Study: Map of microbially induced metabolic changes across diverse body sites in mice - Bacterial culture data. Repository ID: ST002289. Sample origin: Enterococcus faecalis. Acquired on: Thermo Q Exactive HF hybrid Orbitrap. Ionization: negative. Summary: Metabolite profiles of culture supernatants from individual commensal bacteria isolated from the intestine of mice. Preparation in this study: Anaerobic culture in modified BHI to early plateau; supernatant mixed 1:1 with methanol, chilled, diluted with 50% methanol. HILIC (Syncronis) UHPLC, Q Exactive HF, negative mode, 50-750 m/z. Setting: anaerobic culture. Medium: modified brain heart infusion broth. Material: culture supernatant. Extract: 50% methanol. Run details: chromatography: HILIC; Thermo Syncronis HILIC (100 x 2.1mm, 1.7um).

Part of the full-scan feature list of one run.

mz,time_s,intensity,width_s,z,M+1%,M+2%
157.870,399,2.6e5,15,-,-,-
374.905,399,1.8e5,3,-,-,-
240.928,399,1.8e5,2,-,-,-
322.892,399,1.5e5,3,-,-,-
224.802,399,1.3e5,10,-,-,-
308.915,399,1.2e5,3,-,-,-
254.904,399,1.2e5,2,-,-,-
159.869,399,1.2e5,12,-,-,-
180.899,399,2.1e5,18,-,-,-
296.889,399,1.9e5,2,-,-,-
298.886,399,1.1e5,2,-,-,-
255.821,400,1.1e6,3,-,-,-
257.818,400,1.1e6,4,-,-,-
259.815,400,3.1e5,3,-,-,-
205.839,400,2.3e5,7,-,-,-
207.836,400,2.2e5,7,-,-,-
179.840,400,1.3e5,4,-,-,-
181.837,400,1.2e5,5,-,-,-
197.807,401,6.4e6,7,1,2,47
195.810,401,5.0e6,7,1,2,-
110.899,401,7.2e5,9,-,-,-
193.815,401,3.4e5,5,-,-,-
166.860,401,2.4e5,7,-,-,-
168.857,401,2.3e5,7,-,-,-
118.930,401,2.2e5,16,-,-,-
92.928,402,1.6e7,10,-,-,-
94.925,402,1.1e7,10,-,-,-
96.922,402,1.8e6,10,-,-,-
150.886,402,1.5e6,9,-,-,-
152.883,402,1.5e6,9,-,-,-
268.800,402,1.3e6,9,-,-,-
108.901,402,1.0e6,9,-,-,-
270.797,402,8.4e5,10,-,-,-
266.803,402,8.1e5,9,-,-,-
210.841,402,7.8e5,9,-,-,-
201.801,402,6.1e5,7,1,2,8
284.773,402,5.3e5,9,-,-,-
154.880,402,4.8e5,9,-,-,-
286.771,402,3.7e5,8,-,-,-
212.838,402,3.6e5,9,-,-,-
282.776,402,3.3e5,8,-,-,-
326.758,402,3.2e5,9,-,-,-
320.074,402,3.1e5,14,1,9,-
328.755,402,2.6e5,9,-,-,-
272.794,402,2.5e5,10,-,-,-
342.732,402,2.1e5,8,-,-,-
226.815,402,2.0e5,9,-,-,-
344.729,402,1.7e5,7,-,-,-
324.761,402,1.6e5,9,-,-,-
384.716,402,1.3e5,10,-,-,-
340.735,402,1.1e5,7,-,-,-
208.844,402,5.9e5,9,-,-,-
132.867,402,5.7e5,9,-,-,-
134.865,402,2.3e5,9,-,-,-
400.690,402,1.1e5,9,-,-,-
160.841,403,1.5e7,9,-,-,-
162.838,403,1.4e7,9,1,2,32
158.846,403,9.6e5,9,-,-,-
91.003,403,5.2e5,66,-,-,-
166.832,403,4.7e5,8,-,-,-
161.842,403,3.3e5,8,-,-,-
134.864,403,3.3e5,9,-,-,-
136.862,403,1.3e5,9,-,-,-
386.714,403,1.3e5,9,-,-,-
224.818,404,1.6e5,9,-,-,-
92.911,404,1.1e5,6,-,-,-
232.058,405,2.0e5,6,1,10,-
164.071,405,1.2e6,6,1,9,-
269.080,406,4.4e5,5,1,10,28
233.103,407,3.9e5,10,1,10,-
201.124,408,1.6e5,5,1,11,-
218.873,410,2.1e5,15,-,-,-
220.870,410,2.1e5,15,-,-,-
276.831,410,1.7e5,14,-,-,-
278.828,410,2.2e5,14,-,-,-
170.870,410,2.0e5,15,-,-,-
286.860,410,1.9e5,8,-,-,-
160.915,410,1.6e5,16,-,-,-
126.880,410,1.5e5,8,-,-,-
255.959,410,1.3e5,3,-,-,-
172.867,410,1.3e5,14,-,-,-
102.956,411,4.2e6,19,1,1,34
130.087,411,1.9e6,12,1,7,-
228.902,411,3.0e5,9,-,-,-
230.899,411,2.1e5,8,-,-,-
288.857,411,2.0e5,8,-,-,-
215.032,411,1.7e5,4,-,-,-
265.987,411,1.1e5,7,-,-,-
383.228,412,7.3e5,5,1,18,1
198.074,412,4.7e5,9,1,6,-
296.889,413,2.7e5,8,1,4,62
459.226,413,1.1e5,10,1,25,-
170.943,414,3.6e5,11,1,2,31
168.066,414,2.9e5,22,-,-,-
238.931,414,6.2e5,9,1,3,34
306.918,414,4.9e5,8,1,4,28
132.867,414,2.6e5,9,-,-,-
57.975,414,1.4e5,82,-,-,-
528.280,415,3.0e5,9,1,27,4
374.905,415,2.0e5,7,1,6,31
322.891,415,1.2e5,8,-,-,-
112.963,416,1.2e5,3,-,-,-
157.011,417,2.2e5,40,-,-,-
276.016,417,1.5e5,11,-,-,-
112.985,418,1.8e7,28,1,2,1
180.972,418,1.6e6,20,-,-,-
452.921,418,2.6e5,11,1,7,3
468.895,418,1.3e5,13,1,8,7
248.959,419,2.2e6,16,1,4,2
316.946,419,1.2e6,16,1,5,2
384.934,419,5.1e5,12,1,6,2
264.933,419,3.3e5,19,1,4,7
332.920,419,2.9e5,18,1,6,7
400.907,419,1.8e5,12,1,7,7
520.908,419,1.2e5,11,1,9,-
124.007,420,4.4e5,5,1,2,3
191.994,420,1.2e5,5,-,-,-
113.007,421,1.2e5,3,-,-,-
271.069,422,1.4e6,4,1,13,1
203.082,422,8.7e5,4,1,11,-
339.056,422,6.7e5,4,1,14,1
210.087,422,4.1e5,7,1,8,-
407.043,422,2.4e5,4,1,14,-
287.043,422,1.5e5,4,1,13,7
475.030,422,1.3e5,4,1,15,-
278.074,422,1.3e5,7,1,8,-
355.030,422,1.1e5,4,1,17,8
326.902,423,1.5e5,27,-,-,-
207.088,426,2.0e5,8,1,10,-
216.030,427,1.6e6,6,1,6,4
284.017,427,3.9e5,6,1,7,3
298.151,427,1.3e5,5,1,12,-
148.043,428,1.8e6,6,1,5,4
252.145,428,4.3e5,5,1,10,-
352.004,428,1.7e5,6,1,9,5
398.090,428,2.7e5,51,-,-,-
190.928,433,8.5e5,42,-,-,-
258.915,433,1.8e5,30,-,-,-
331.106,433,1.1e5,8,-,-,-
155.873,433,5.9e5,16,1,1,41
178.880,433,2.6e5,13,1,2,46
247.809,434,1.4e5,14,-,-,-
331.106,437,1.3e5,4,-,-,-
146.938,439,5.0e5,42,1,2,-
91.003,439,4.8e5,6,-,-,-
286.176,440,4.0e5,5,1,12,-
331.106,440,1.4e5,4,-,-,-
231.134,442,2.0e5,8,1,9,-
184.058,444,3.9e5,6,1,5,-
262.001,444,1.5e5,7,1,7,7
248.053,445,9.8e5,5,1,10,1
116.071,445,7.6e5,6,1,5,-
126.904,445,3.8e5,39,-,-,-
316.040,445,2.2e5,5,1,11,-
264.027,445,1.3e5,5,1,9,6
180.066,445,1.1e6,5,1,9,-
91.003,445,4.5e5,5,-,-,-
201.124,446,1.9e5,14,1,8,-
331.106,446,1.4e5,5,-,-,-
252.145,449,3.7e5,4,1,10,-
162.076,449,1.8e5,5,1,4,-
298.151,450,2.5e5,5,1,12,-
91.003,452,4.7e5,14,-,-,-
305.017,452,4.5e5,3,1,11,-
330.202,452,2.4e5,8,1,16,1
330.103,455,1.4e6,70,1,11,6
210.087,458,1.8e5,5,1,9,-
248.959,458,4.2e5,13,1,4,2
316.946,458,2.0e5,12,1,5,2
560.274,460,2.8e5,5,1,23,4
187.108,463,1.2e6,5,1,9,1
255.095,463,2.1e5,5,1,8,-
221.092,465,2.1e5,4,1,12,-
291.145,465,1.2e5,5,1,13,-
244.129,466,1.1e5,5,1,9,-
273.156,467,5.0e5,5,1,11,1
319.161,467,2.8e5,5,1,11,-
489.233,469,1.3e5,5,1,23,3
217.118,470,5.9e5,8,1,10,-
231.134,470,6.8e5,4,1,11,1
219.080,470,1.5e5,4,1,7,4
187.108,471,1.0e6,4,1,8,1
316.186,471,1.8e5,4,1,14,-
255.095,471,1.2e5,4,1,9,-
331.106,473,1.1e5,12,-,-,-
155.873,474,3.3e5,14,1,1,43
91.003,478,4.5e5,31,-,-,-
258.145,478,1.3e5,4,1,11,-
302.171,478,1.1e5,3,1,12,-
251.103,479,1.1e5,4,1,11,-
173.092,480,1.3e6,3,1,7,-
241.079,480,1.9e5,3,1,7,-
245.113,480,1.4e5,7,1,11,-
332.181,480,2.1e5,3,1,15,-
118.050,482,3.1e6,4,1,4,1
186.038,482,1.2e6,4,1,5,1
259.090,482,4.5e5,4,1,8,-
74.024,482,1.3e5,4,-,-,-
203.103,483,4.3e5,4,1,8,-
88.040,483,1.7e5,4,-,-,-
259.129,483,1.1e6,5,1,12,1
650.386,483,6.2e5,3,1,32,5
217.118,484,1.1e6,5,1,10,1
285.105,484,1.2e5,5,1,11,-
440.249,485,1.5e5,4,1,21,-
342.165,486,2.2e5,9,-,-,-
185.092,486,1.4e5,3,-,-,-
318.165,486,4.6e5,3,1,13,-
173.092,486,2.7e5,3,1,7,-
666.344,486,1.2e5,3,1,32,5
506.234,487,3.4e5,3,-,-,-
583.307,487,3.2e5,3,-,-,-
288.155,487,1.7e5,4,1,13,-
447.190,487,1.5e5,3,1,17,-
576.232,488,1.7e5,2,1,25,-
88.040,488,1.7e5,4,-,-,-
130.062,488,1.3e5,3,-,-,-
258.145,489,4.2e5,5,1,12,-
682.375,489,2.0e5,3,1,32,-
244.129,489,8.0e5,4,1,10,1
274.140,490,1.7e5,6,1,9,-
640.329,490,1.4e5,3,-,-,-
231.931,491,2.1e5,4,-,-,-
131.046,492,1.2e6,4,1,4,1
245.113,492,3.0e5,3,1,9,-
199.033,492,1.6e5,4,1,6,8
104.035,492,1.5e5,4,-,-,-
304.150,492,2.3e5,4,1,11,-
159.077,493,8.3e5,3,1,6,-
173.092,493,6.8e5,3,1,7,-
203.103,493,3.6e5,3,1,6,-
426.234,493,2.8e5,4,1,20,-
215.103,493,1.3e5,3,-,-,-
227.064,493,1.2e5,3,-,-,-
301.150,494,3.7e5,3,1,13,-
288.155,494,1.5e5,3,-,-,-
574.333,495,2.9e5,5,1,30,5
672.334,496,2.2e5,5,1,32,6
260.124,497,5.9e5,3,1,11,-
91.003,497,4.2e5,8,-,-,-
442.229,497,2.2e5,4,1,17,-
132.867,497,1.1e5,6,-,-,-
164.038,498,1.5e5,3,1,4,-
189.087,499,8.8e5,3,1,7,-
146.045,499,1.2e7,3,1,5,1
128.035,499,8.6e5,4,1,4,-
102.056,499,6.0e5,3,1,3,-
231.930,499,4.4e5,4,1,3,1
243.097,499,3.6e5,3,-,-,-
214.032,499,3.3e5,4,1,6,-
558.276,499,2.1e5,3,1,24,-
168.027,499,1.3e5,3,-,-,-
344.038,499,1.1e5,3,-,-,-
219.098,500,7.5e5,3,1,8,-
145.061,500,6.5e5,3,-,-,-
345.176,501,4.0e5,3,1,15,-
201.087,501,1.1e5,3,-,-,-
387.187,502,1.4e5,2,-,-,-
217.082,503,2.5e5,3,-,-,-
174.088,503,1.9e5,3,-,-,-
580.308,503,1.9e5,3,-,-,-
175.072,504,5.1e5,3,1,5,-
267.145,504,3.0e5,3,1,12,-
499.250,504,1.3e5,3,1,23,-
214.048,505,1.5e5,2,-,-,-
242.114,505,1.3e5,3,-,-,-
247.092,505,1.3e5,2,-,-,-
205.082,505,2.1e5,3,1,8,-
190.928,506,5.5e5,4,1,3,1
146.938,506,4.0e5,4,1,2,1
160.841,506,2.9e5,3,-,-,-
162.838,506,2.8e5,3,-,-,-
359.156,506,1.8e5,2,1,13,-
170.870,506,1.4e5,3,-,-,-
126.880,506,1.3e5,3,-,-,-
256.129,507,3.0e5,2,-,-,-
228.098,507,2.4e5,3,1,7,-
364.197,508,1.7e6,2,1,18,-
227.114,508,4.2e5,3,-,-,-
233.077,508,1.5e5,2,-,-,-
267.145,509,3.3e5,4,1,13,-
338.182,510,2.4e5,3,1,18,-
544.224,510,1.3e5,3,-,-,-
317.145,511,5.8e5,3,1,12,-
395.203,511,2.6e5,3,-,-,-
292.165,511,1.2e5,3,-,-,-
201.957,511,1.1e5,17,1,5,-
132.030,511,1.3e6,5,1,4,1
302.100,511,2.5e5,2,-,-,-
303.130,511,2.0e5,2,1,10,-
118.924,511,1.9e5,15,-,-,-
258.181,512,7.2e5,4,1,12,-
524.245,512,2.6e5,2,-,-,-
523.323,512,1.8e5,4,1,15,-
354.177,513,1.8e5,3,1,16,-
334.124,513,1.3e5,3,-,-,-
171.006,514,7.7e5,4,1,3,1
91.003,514,4.5e5,18,-,-,-
253.129,514,1.1e5,2,-,-,-
154.062,514,2.0e6,3,1,6,-
444.227,514,4.4e5,3,1,20,-
395.203,514,3.6e5,3,1,16,-
673.266,514,1.1e5,3,1,29,-
134.894,515,2.0e5,8,-,-,-
483.292,516,3.0e5,3,-,-,-
387.223,516,1.7e5,4,1,16,-
244.165,517,1.2e6,3,1,12,-
319.124,517,3.3e5,3,1,10,-
145.098,517,4.2e6,3,-,-,-
89.024,517,1.5e6,129,-,-,-
131.082,517,1.2e6,2,-,-,-
202.928,517,4.0e5,11,-,-,-
251.114,517,3.0e5,3,-,-,-
345.213,517,2.9e5,3,1,14,-
255.109,517,1.9e5,4,-,-,-
119.034,517,1.7e5,4,1,3,-
158.938,517,1.5e5,9,-,-,-
315.202,517,1.4e5,3,1,11,-
245.022,517,1.3e5,2,-,-,-
225.098,518,8.6e5,3,1,9,1
331.197,518,2.4e5,3,1,12,-
264.145,518,1.7e5,3,-,-,-
242.150,519,1.5e5,3,1,11,-
171.946,520,3.7e5,6,1,3,2
384.224,520,3.0e5,3,1,19,-
241.093,520,2.4e5,2,-,-,-
677.335,520,1.3e5,4,1,30,-
216.134,520,3.6e5,3,1,8,-
246.145,521,2.2e5,3,1,10,-
202.119,521,1.9e5,2,-,-,-
239.015,521,1.6e5,4,1,5,-
158.978,522,1.4e6,4,1,13,15
173.925,522,2.3e5,6,1,2,3
232.129,522,2.1e5,3,1,7,-
130.983,522,1.7e5,3,1,9,8
100.933,523,3.3e6,22,1,0,3
115.920,523,2.9e6,8,-,-,-
144.923,523,1.6e6,7,-,-,-
99.925,523,5.5e5,23,-,-,-
101.933,523,3.6e5,21,1,5,-
116.920,523,3.1e5,8,1,6,5
145.923,523,1.9e5,7,1,7,-
98.939,523,1.6e5,22,-,-,-
201.957,523,1.6e5,7,1,4,3
113.926,523,1.5e5,8,-,-,-
78.959,526,3.3e6,5,-,-,-
196.894,526,2.0e6,4,-,-,-
231.931,526,1.6e6,4,1,4,2
194.946,526,6.0e5,4,-,-,-
187.941,526,3.7e5,4,1,3,2
176.935,526,2.7e5,4,-,-,-
197.894,526,2.3e5,4,1,10,2
164.956,526,2.0e5,6,-,-,-
191.019,526,2.0e5,4,-,-,-
232.931,526,1.8e5,4,1,12,-
119.034,526,1.6e5,7,1,3,11
96.969,526,9.1e6,5,1,0,1
91.003,526,4.7e5,5,-,-,-
178.883,526,1.3e5,4,-,-,-
126.904,527,5.1e5,8,-,-,-
226.926,527,2.6e5,5,-,-,-
174.955,528,3.4e6,8,1,3,1
179.055,528,1.8e5,6,1,6,-
146.961,528,1.4e5,7,-,-,-
116.928,529,9.1e5,87,-,-,-
194.905,529,1.7e5,6,-,-,-
243.967,534,1.3e5,25,1,6,3
171.946,535,1.8e5,19,1,3,-
201.957,535,1.4e5,33,1,4,3
101.933,539,3.7e5,80,1,5,1
115.920,540,3.0e6,87,-,-,-
91.003,540,5.1e5,14,-,-,-
116.920,540,3.3e5,83,-,-,-
113.926,544,1.6e5,83,-,-,-
100.933,547,3.4e6,83,-,-,-
99.925,547,6.1e5,83,1,11,-
98.939,547,1.7e5,80,1,2,2
145.923,550,2.2e5,90,1,9,-
118.924,557,1.4e5,52,-,-,-
157.900,557,1.5e5,44,-,-,-
91.003,580,5.8e5,53,-,-,-
116.920,620,1.5e5,27,-,-,-
96.960,654,1.3e5,13,-,-,-
